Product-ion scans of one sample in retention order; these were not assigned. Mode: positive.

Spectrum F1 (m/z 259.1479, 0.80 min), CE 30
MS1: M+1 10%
       mz Abundance
 199.5698       100
  88.5190        29
 119.4269        29
 162.1655        28
 202.2823        27
  91.6187        26
  89.4786        26
  53.1968        25
 111.8257        25
  86.9472        25
  77.7580        25

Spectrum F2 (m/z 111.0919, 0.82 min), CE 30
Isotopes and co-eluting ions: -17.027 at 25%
       mz Abundance
 111.0919       100
  70.0654        20

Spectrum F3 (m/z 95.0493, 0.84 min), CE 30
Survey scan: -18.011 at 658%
       mz Abundance
  95.0493       100
  67.0546        26

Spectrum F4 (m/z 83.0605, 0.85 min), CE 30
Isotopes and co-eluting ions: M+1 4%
       mz Abundance
  83.0605       100
  56.0498         2

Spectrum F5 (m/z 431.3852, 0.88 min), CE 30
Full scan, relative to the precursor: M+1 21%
       mz Abundance
  81.0703       100
  95.0857        53
 228.1969        38
  83.0854        37
 169.8430        34
 235.1977        29

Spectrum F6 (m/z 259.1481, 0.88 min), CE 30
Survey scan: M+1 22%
       mz Abundance
 183.9182       100
 139.9696        92
 235.8990        91
 138.6086        87
  96.7352        82
 162.3331        80

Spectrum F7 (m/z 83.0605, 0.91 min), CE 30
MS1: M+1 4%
       mz Abundance
  83.0605       100
  56.0498         2

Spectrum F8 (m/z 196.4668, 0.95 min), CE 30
       mz Abundance
  81.0701       100
  84.0445        97
  95.0858        96

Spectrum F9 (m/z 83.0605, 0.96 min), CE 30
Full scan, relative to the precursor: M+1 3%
       mz Abundance
  83.0605       100
  56.0498         2

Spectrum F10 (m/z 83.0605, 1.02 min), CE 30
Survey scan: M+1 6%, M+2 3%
       mz Abundance
  83.0605       100
  56.0499         2

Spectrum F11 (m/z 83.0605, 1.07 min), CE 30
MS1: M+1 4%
       mz Abundance
  83.0605       100
  56.0498         2

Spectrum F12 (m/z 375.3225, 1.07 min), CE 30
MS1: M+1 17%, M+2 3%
       mz Abundance
 173.1185       100
  67.0545        81
  93.0701        73
 109.1019        73
 216.2443        63
 336.0867        63
 125.0960        56
 148.0404        51
  88.0210        51

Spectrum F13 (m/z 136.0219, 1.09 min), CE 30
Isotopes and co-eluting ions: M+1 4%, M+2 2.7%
       mz Abundance
 136.0220       100
 109.0108         3

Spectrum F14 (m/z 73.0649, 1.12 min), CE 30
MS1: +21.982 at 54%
       mz Abundance
  73.0649       100
  53.0028        19

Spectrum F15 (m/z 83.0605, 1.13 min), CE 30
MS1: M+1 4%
       mz Abundance
  83.0605       100
  56.0498         2

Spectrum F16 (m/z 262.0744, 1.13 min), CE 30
       mz Abundance
 262.0743       100
 234.0791        15
 199.9733         2
  82.0448         1
 200.8501         1

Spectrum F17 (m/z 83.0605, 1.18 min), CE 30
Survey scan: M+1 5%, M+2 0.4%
       mz Abundance
  83.0605       100
  56.0499         2

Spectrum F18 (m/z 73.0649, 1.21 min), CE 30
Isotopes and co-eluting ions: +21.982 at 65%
       mz Abundance
  73.0285       100

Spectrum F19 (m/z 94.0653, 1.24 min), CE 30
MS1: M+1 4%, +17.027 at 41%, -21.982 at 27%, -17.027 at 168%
       mz Abundance
  94.0654       100

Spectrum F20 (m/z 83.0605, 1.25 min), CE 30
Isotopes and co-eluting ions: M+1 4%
       mz Abundance
  83.0605       100
  56.0499         2

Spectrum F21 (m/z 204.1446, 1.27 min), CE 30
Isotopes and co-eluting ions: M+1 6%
       mz Abundance
 204.1446       100
 144.1042        13
  51.0342         1
 116.1093         1
  51.0372         1

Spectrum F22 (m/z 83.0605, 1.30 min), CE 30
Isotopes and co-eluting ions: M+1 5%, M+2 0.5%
       mz Abundance
  83.0605       100
  56.0498         2

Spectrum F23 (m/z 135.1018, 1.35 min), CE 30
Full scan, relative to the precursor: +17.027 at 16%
       mz Abundance
  56.6672       100

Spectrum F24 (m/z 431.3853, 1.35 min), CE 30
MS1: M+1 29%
       mz Abundance
  95.0858       100
 228.1946        54
 173.1334        51
 150.1519        50
  83.0856        49
  88.0909        41

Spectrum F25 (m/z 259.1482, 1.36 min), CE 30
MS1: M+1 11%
       mz Abundance
 241.1994       100
 239.7468        11
  66.0872        11
  71.0907        11

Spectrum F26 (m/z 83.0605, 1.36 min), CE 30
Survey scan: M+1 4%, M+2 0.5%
       mz Abundance
  83.0605       100
  56.0499         2

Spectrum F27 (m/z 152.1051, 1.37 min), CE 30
       mz Abundance
 110.0602       100
 134.0603         2

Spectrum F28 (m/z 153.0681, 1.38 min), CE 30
       mz Abundance
 111.0637       100
 110.0603        34
 135.0638         3

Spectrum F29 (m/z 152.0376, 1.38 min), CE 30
       mz Abundance
 110.0603       100
 134.0604         2

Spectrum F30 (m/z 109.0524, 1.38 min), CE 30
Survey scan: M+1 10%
       mz Abundance
 109.0526       100
  80.0497         9
  81.0575         6
  67.0543         2

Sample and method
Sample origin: Homo sapiens
Instrument: Thermo Q Exactive Plus Orbitrap
Run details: method: HILIC, positive mode; time: time point 5; material: jejunum lumen supernatant; factor: Time point 5
Project: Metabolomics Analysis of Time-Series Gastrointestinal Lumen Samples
